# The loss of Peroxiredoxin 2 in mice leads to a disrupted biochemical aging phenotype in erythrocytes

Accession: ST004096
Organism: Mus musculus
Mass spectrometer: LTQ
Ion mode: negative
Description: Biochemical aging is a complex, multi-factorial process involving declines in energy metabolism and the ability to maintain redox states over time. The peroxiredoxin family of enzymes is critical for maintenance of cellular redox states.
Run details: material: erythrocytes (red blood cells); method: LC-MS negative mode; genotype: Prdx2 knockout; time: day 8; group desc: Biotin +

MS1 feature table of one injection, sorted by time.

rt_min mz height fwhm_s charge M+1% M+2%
3.60 502.4 1.3e3 8 - - -
3.60 476.1 1.3e3 6 - - -
3.60 252.2 1.1e3 9 - - -
3.61 418.4 2.2e3 8 - - -
3.61 488.3 1.0e3 3 - - -
3.61 332.4 1.0e3 5 - - -
3.61 156.3 2.0e3 4 - - -
3.61 518.2 1.1e3 6 - - -
3.61 353.0 9.9e2 5 - - -
3.61 395.6 9.8e2 4 - - -
3.62 469.2 4.6e3 2 1 43 -
3.62 513.1 2.5e3 2 - - -
3.62 514.0 1.4e3 4 - - -
3.62 363.1 1.2e3 3 - - -
3.62 313.4 1.1e3 6 - - -
3.62 424.8 1.1e3 11 - - -
3.62 344.5 1.1e3 4 - - -
3.62 498.1 9.8e2 3 - - -
3.62 396.9 9.7e2 5 - - -
3.63 210.1 1.2e3 11 - - -
3.63 473.9 1.1e3 2 - - -
3.63 293.2 9.6e2 9 - - -
3.64 311.3 2.4e3 10 - - -
3.64 408.7 1.3e3 5 - - -
3.64 468.5 1.0e3 5 - - -
3.64 461.8 1.0e3 8 - - -
3.64 496.5 9.5e2 4 - - -
3.65 455.6 1.9e3 2 - - -
3.65 110.3 9.6e2 2 - - -
3.65 224.1 1.5e3 2 - - -
3.65 329.6 1.4e3 5 - - -
3.65 314.7 1.2e3 10 - - -
3.65 296.2 1.0e3 4 - - -
3.65 362.0 9.6e2 3 - - -
3.66 356.6 3.2e3 9 1 25 -
3.66 275.0 1.3e3 8 - - -
3.66 309.3 9.5e2 5 - - -
3.67 272.8 2.1e3 17 - - -
3.67 315.2 1.5e3 4 - - -
3.67 268.2 1.1e3 7 - - -
